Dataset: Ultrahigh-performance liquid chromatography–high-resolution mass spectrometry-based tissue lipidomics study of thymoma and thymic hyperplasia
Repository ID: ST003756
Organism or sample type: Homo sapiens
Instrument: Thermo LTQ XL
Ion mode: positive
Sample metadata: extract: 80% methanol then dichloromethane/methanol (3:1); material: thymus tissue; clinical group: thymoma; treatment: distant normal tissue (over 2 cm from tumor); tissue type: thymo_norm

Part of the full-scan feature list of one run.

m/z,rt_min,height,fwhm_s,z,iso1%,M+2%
445.688,0.89,1.3e5,6,2,65,-
461.289,0.89,1.2e5,10,1,26,-
546.354,0.90,3.4e5,5,1,22,-
644.492,0.90,9.2e4,5,1,33,-
356.352,0.92,4.6e5,5,1,13,-
524.297,0.92,1.6e5,6,1,17,-
480.156,0.92,1.1e5,4,1,22,-
504.307,0.93,1.4e6,7,1,26,2
556.440,0.93,1.8e5,4,1,19,-
600.467,0.93,1.2e5,4,1,29,-
478.313,0.95,3.0e5,4,-,-,-
572.370,0.95,1.9e5,5,1,23,-
512.415,0.95,1.9e5,5,1,18,-
496.339,0.96,5.3e6,6,1,27,2
530.323,0.96,3.8e6,6,1,29,3
468.389,0.96,1.7e5,5,1,18,-
300.290,0.96,1.5e5,5,1,18,-
522.355,0.98,4.6e6,6,1,28,3
454.293,0.98,8.4e5,6,1,14,1
326.305,0.98,1.9e5,5,1,12,-
424.363,0.98,1.2e5,5,1,18,-
1009.623,0.98,9.5e4,5,1,56,13
480.308,1.01,7.7e6,7,1,26,3
463.378,1.01,3.0e5,5,1,21,-
508.435,1.01,2.4e5,5,1,20,-
959.609,1.01,1.5e5,5,1,42,10
380.336,1.01,9.2e4,5,1,18,-
598.379,1.02,2.6e5,5,1,15,4
322.274,1.02,1.3e5,5,1,17,-
506.323,1.04,3.0e5,6,1,13,2
326.378,1.04,1.7e5,5,1,14,-
402.393,1.04,1.3e5,5,1,15,-
350.305,1.04,1.1e5,5,1,16,-
336.311,1.04,9.5e4,5,1,12,-
358.368,1.05,1.4e6,6,1,22,1
121.122,1.05,1.2e5,44,-,-,-
280.263,1.07,4.8e5,7,1,18,-
559.518,1.07,1.2e5,5,1,29,-
526.313,1.10,8.5e4,8,1,18,-
689.491,1.11,2.1e5,5,2,50,-
711.504,1.11,9.1e4,5,2,80,-
667.478,1.13,2.8e5,5,2,70,-
645.465,1.15,3.9e5,6,2,61,-
460.269,1.15,3.1e5,10,1,15,2
102.127,1.15,2.4e5,7,-,-,-
623.452,1.16,4.7e5,6,2,66,-
601.439,1.18,5.3e5,6,2,62,-
579.426,1.19,5.2e5,6,2,62,-
1140.817,1.19,8.9e4,5,1,58,18
557.413,1.21,4.6e5,6,2,67,-
256.264,1.21,1.7e5,5,1,8,-
524.370,1.23,1.0e6,7,1,26,2
535.399,1.23,3.8e5,7,2,54,-
537.534,1.23,2.3e5,4,1,22,-
1096.792,1.23,1.3e5,6,1,51,18
1052.766,1.24,2.3e5,6,1,40,13
508.339,1.24,2.2e5,10,1,14,2
282.279,1.26,1.7e6,10,1,18,1
563.550,1.26,1.4e6,9,1,39,5
513.386,1.26,3.5e5,7,2,56,-
1008.741,1.26,3.1e5,5,1,39,12
299.306,1.27,2.5e5,10,1,15,-
482.323,1.29,4.6e5,7,1,16,2
964.715,1.29,4.2e5,6,1,37,8
491.373,1.29,2.7e5,7,2,50,-
304.261,1.29,1.4e5,7,1,13,-
626.411,1.32,5.7e5,7,1,26,3
920.689,1.32,5.4e5,6,1,42,8
469.360,1.32,1.8e5,7,2,44,-
876.663,1.35,7.1e5,6,1,43,7
832.637,1.39,7.9e5,6,1,42,6
788.610,1.42,7.5e5,6,1,40,5
460.269,1.44,1.2e5,12,1,15,2
744.584,1.45,6.8e5,7,1,38,5
700.557,1.50,6.4e5,7,1,36,5
102.127,1.50,2.5e5,12,-,-,-
747.533,1.50,1.7e5,6,2,80,-
725.521,1.52,3.0e5,7,2,75,-
113.107,1.52,1.2e5,29,-,-,-
115.122,1.52,9.5e4,45,-,-,-
656.531,1.56,5.5e5,7,1,32,3
703.508,1.57,4.0e5,7,2,79,-
681.495,1.59,5.7e5,8,2,73,-
612.504,1.63,4.2e5,7,1,30,3
102.127,1.63,2.6e5,10,-,-,-
659.481,1.64,7.5e5,8,2,67,-
113.107,1.66,1.2e5,9,-,-,-
637.468,1.68,9.2e5,7,2,69,-
568.478,1.68,3.4e5,7,1,27,3
615.455,1.71,9.3e5,8,2,66,-
593.442,1.77,9.0e5,9,2,64,-
524.451,1.77,2.3e5,7,1,23,3
567.582,1.77,1.3e5,5,1,23,3
284.295,1.78,2.1e5,7,1,18,-
1168.851,1.78,2.0e5,6,1,54,15
593.597,1.78,1.4e5,5,1,26,3
310.310,1.80,1.7e5,6,1,15,-
1124.825,1.82,3.2e5,6,1,53,12
571.428,1.84,9.7e5,8,2,63,-
102.127,1.84,1.9e5,12,-,-,-
